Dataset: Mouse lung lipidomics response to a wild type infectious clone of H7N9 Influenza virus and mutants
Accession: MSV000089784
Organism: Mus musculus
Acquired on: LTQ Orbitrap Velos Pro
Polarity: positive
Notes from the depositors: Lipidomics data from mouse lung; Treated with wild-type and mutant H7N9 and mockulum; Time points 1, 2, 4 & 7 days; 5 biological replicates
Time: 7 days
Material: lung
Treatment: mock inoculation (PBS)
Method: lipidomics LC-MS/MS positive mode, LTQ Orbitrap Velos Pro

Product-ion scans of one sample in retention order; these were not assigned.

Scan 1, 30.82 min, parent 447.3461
strong (>30%): 289.0356 431.1143 141.0221 307.2382
medium (5-30%): 429.3452 85.1189 402.2617 148.9499 403.2333 431.8798 343.0410
weak (<5%): 387.3060 430.1930 384.3833 389.3487 335.2456 411.4358 277.2294

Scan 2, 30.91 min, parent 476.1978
strong (>30%): 459.1552
medium (5-30%): 369.0534 458.5175 443.0245 220.9677 431.2846
weak (<5%): 295.0695 457.3837 413.3000

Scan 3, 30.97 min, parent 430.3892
strong (>30%): 297.2639 430.3918 174.1009 320.8922 341.9866
medium (5-30%): 318.8531 343.0456 412.3600 340.9899 385.2012 298.1958 367.1934 311.2427
weak (<5%): 156.0851 413.2809 319.9248 208.9161 210.9281

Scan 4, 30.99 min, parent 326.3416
strong (>30%): 326.3432 250.9618
medium (5-30%): 308.2532 309.2568 281.1991 284.2377
weak (<5%): 266.2696 175.1414 267.3338 163.1626 263.2566 252.1039 205.2246 291.2630 268.1948 210.1486 248.2191 292.2750

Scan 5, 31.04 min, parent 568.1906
strong (>30%): 519.0485 371.0448
medium (5-30%): 523.3627 505.4224 550.4746
weak (<5%): 463.1040 162.9629

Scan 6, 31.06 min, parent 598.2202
strong (>30%): 521.1704 373.0897
medium (5-30%): 371.1053 520.3481 372.1035 505.1614
weak (<5%): 357.1082 522.0163

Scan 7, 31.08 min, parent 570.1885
strong (>30%): 521.1072
medium (5-30%): 373.0508 553.4279 371.1180 552.4724 372.0695 525.4008
weak (<5%): 507.4571 519.9866 512.2402 551.6019 385.2800 505.1587 489.3365

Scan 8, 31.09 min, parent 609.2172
strong (>30%): 591.4823 590.4894 563.5436
medium (5-30%): 564.4778 573.4541 533.5153 479.3637 551.2728 546.5556 355.1013 477.4107 560.9219 549.2878 592.4823 329.0782 393.2228 531.4869 424.4158

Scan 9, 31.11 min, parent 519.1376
strong (>30%): 299.0616 281.0509 149.0447 344.9757
medium (5-30%): 415.0377 167.0554 341.0176 359.0288 221.0841 326.9655 223.0635
weak (<5%): 225.0417 147.0648 239.0939 455.5247 303.8934 315.1371 283.0334

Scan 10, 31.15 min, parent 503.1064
strong (>30%): 149.0447 299.0616 281.0510 344.9760 415.0363
medium (5-30%): 359.0281 221.0840 167.0552 341.0177 326.9655 239.0946 147.0655

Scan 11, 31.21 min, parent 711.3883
strong (>30%): 653.2678 693.3889
medium (5-30%): 613.6102 651.3173 347.2723 348.2637 653.9227 574.4672 694.4220 526.4426 617.3892 635.0523 525.5292
weak (<5%): 629.4375 495.2122 637.5382 623.5909 648.7405

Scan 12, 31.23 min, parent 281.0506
strong (>30%): 263.1978 221.1677
medium (5-30%): 245.2913 239.1404 264.2818 223.1383 238.1612 262.2521 179.1566
weak (<5%): 139.1352 163.2038 207.1359 197.1545 253.1604 155.1473 225.1898 194.2088 181.1449
